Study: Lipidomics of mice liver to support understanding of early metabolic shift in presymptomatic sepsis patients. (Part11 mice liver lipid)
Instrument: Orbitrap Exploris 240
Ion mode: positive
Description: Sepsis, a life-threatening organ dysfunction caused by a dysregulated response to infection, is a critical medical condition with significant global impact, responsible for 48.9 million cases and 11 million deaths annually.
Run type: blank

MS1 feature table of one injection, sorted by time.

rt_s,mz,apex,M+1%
835,595.372,5.7e4,-
835,643.151,7.1e4,-
835,837.619,5.2e4,73
836,1277.409,1.6e5,116
836,1276.410,1.2e5,-
836,762.559,9.0e4,-
836,778.583,9.0e4,-
836,1264.375,7.4e4,-
836,522.597,7.3e4,-
836,554.855,6.1e4,-
836,740.879,5.1e4,-
836,441.887,5.0e4,-
837,610.184,2.0e5,62
837,691.507,7.0e4,-
837,672.490,6.2e4,-
837,746.559,6.0e4,-
837,739.887,9.3e4,-
837,718.531,8.4e4,-
837,661.496,7.5e4,-
837,636.556,6.9e4,-
837,636.980,5.3e4,-
837,294.939,4.8e4,-
838,1040.336,1.8e5,89
838,280.890,8.9e4,-
838,559.517,7.1e4,-
838,725.535,6.9e4,-
838,733.546,6.5e4,-
838,836.622,6.2e4,-
838,497.425,6.0e4,-
838,743.545,5.9e4,-
838,624.138,5.4e4,-
838,953.582,5.1e4,-
839,669.622,7.6e4,-
839,766.579,6.9e4,-
839,728.536,6.6e4,-
839,402.902,6.2e4,-
839,754.658,5.9e4,-
839,670.597,5.3e4,-
839,717.563,5.0e4,-
839,855.972,4.8e4,-
839,1057.280,9.5e4,86
839,797.583,7.8e4,-
839,1398.990,6.8e4,-
839,604.790,6.4e4,-
839,757.555,5.4e4,-
839,1114.347,5.3e4,106
839,788.579,5.1e4,-
840,763.562,5.8e4,-
840,819.597,5.7e4,-
840,789.246,5.0e4,-
841,926.686,8.3e4,-
841,607.960,7.4e4,-
841,563.466,5.0e4,-
842,821.604,6.8e4,-
842,714.525,6.1e4,-
842,914.677,5.4e4,-
842,430.914,5.4e4,-
843,741.547,6.0e4,-
843,1012.289,5.5e4,-
843,628.464,5.3e4,-
843,865.528,4.6e4,-
843,615.580,1.0e5,-
843,869.647,6.4e4,-
843,808.589,6.3e4,-
843,848.626,5.9e4,-
843,705.519,5.0e4,-
844,301.141,7.2e4,-
844,791.587,6.2e4,-
844,604.456,6.0e4,-
844,554.854,5.1e4,-
844,956.705,4.7e4,-
844,391.342,4.7e4,-
844,682.485,1.5e5,-
844,1056.278,7.4e4,-
844,652.672,6.3e4,-
844,485.388,4.6e4,-
845,681.845,1.0e5,-
845,696.650,8.5e4,-
845,608.385,6.8e4,-
845,607.460,6.4e4,-
845,624.638,5.5e4,-
845,550.510,5.4e4,-
845,499.816,5.1e4,-
846,631.393,6.0e4,-
846,765.062,5.8e4,-
846,914.347,5.5e4,-
846,656.582,5.3e4,-
847,687.444,1.6e5,-
847,735.537,7.9e4,-
847,615.454,4.8e4,-
847,531.477,4.7e4,-
847,711.524,1.1e5,-
847,766.574,7.3e4,-
847,782.578,7.1e4,-
847,787.077,5.9e4,-
847,736.628,5.5e4,-
847,703.544,5.1e4,-
847,1024.620,4.8e4,-
847,811.604,4.6e4,-
848,784.575,9.5e4,-
848,482.856,6.9e4,-
848,776.233,6.2e4,-
848,817.276,6.1e4,-
848,993.738,5.2e4,-
848,861.632,4.8e4,-
848,760.547,4.8e4,-
848,673.414,4.8e4,-
848,721.506,1.4e5,-
848,686.204,1.3e5,-
848,779.579,8.4e4,-
848,585.109,6.0e4,-
848,555.177,5.3e4,-
849,734.529,7.6e4,-
849,847.619,7.0e4,-
849,775.566,6.4e4,-
849,830.610,5.7e4,-
850,780.571,7.3e4,-
850,794.581,6.9e4,-
850,796.702,6.2e4,-
850,745.595,5.8e4,-
850,894.999,5.7e4,-
850,888.303,1.2e5,-
850,890.302,9.7e4,63
850,604.790,6.8e4,-
850,538.539,6.6e4,-
850,623.803,6.0e4,-
850,491.811,5.6e4,-
850,391.284,5.4e4,-
850,557.445,4.9e4,-
851,626.236,1.3e5,45
851,740.639,9.4e4,-
851,836.957,9.2e4,-
851,875.985,9.0e4,-
851,985.232,7.8e4,-
851,955.705,5.8e4,-
851,672.526,5.3e4,-
852,304.896,1.4e5,-
852,1350.424,9.3e4,-
852,937.571,6.9e4,-
852,833.607,6.0e4,-
852,848.626,5.1e4,-
852,568.349,4.9e4,-
852,252.951,4.6e4,-
852,1351.426,1.3e5,111
852,725.535,7.3e4,-
852,688.520,5.7e4,-
852,522.204,4.9e4,-
853,469.296,6.7e4,-
853,1043.273,6.3e4,-
853,1336.394,6.2e4,117
853,798.926,6.1e4,-
853,776.573,6.0e4,-
853,691.506,5.9e4,-
853,742.619,5.6e4,-
853,1101.315,4.6e4,-
854,789.577,8.5e4,-
854,876.638,4.7e4,-
854,702.537,6.8e4,-
854,762.560,6.6e4,-
854,485.388,6.1e4,-
854,933.693,5.7e4,-
854,978.761,4.7e4,-
855,1131.293,6.4e4,104
856,614.572,9.7e4,-
856,615.578,6.2e4,-
856,635.501,1.4e5,34
856,579.535,7.1e4,-
856,726.624,6.1e4,-
857,832.607,6.6e4,-
857,914.348,5.5e4,-
857,755.554,5.1e4,-
858,1006.863,6.6e4,81
858,835.617,6.5e4,-
858,578.437,5.7e4,-
858,402.902,5.4e4,-
858,837.621,5.1e4,-
858,630.194,5.0e4,-
858,1114.353,1.2e5,110
858,951.804,1.1e5,-
858,674.503,5.2e4,-
858,719.536,5.1e4,-
858,309.227,5.0e4,-
858,953.041,4.9e4,-
859,625.237,1.7e5,-
859,955.758,9.5e4,66
859,568.348,4.7e4,-
860,499.816,5.5e4,-
860,551.346,4.6e4,-
860,559.554,8.6e4,-
860,798.594,8.4e4,-
860,785.670,5.5e4,-
860,895.334,4.7e4,-
861,791.587,7.2e4,-
861,783.574,6.2e4,-
861,985.728,5.3e4,-
862,760.552,4.7e4,-
862,773.274,1.6e5,71
862,875.985,7.1e4,-
862,672.527,4.9e4,-
862,436.400,4.7e4,-
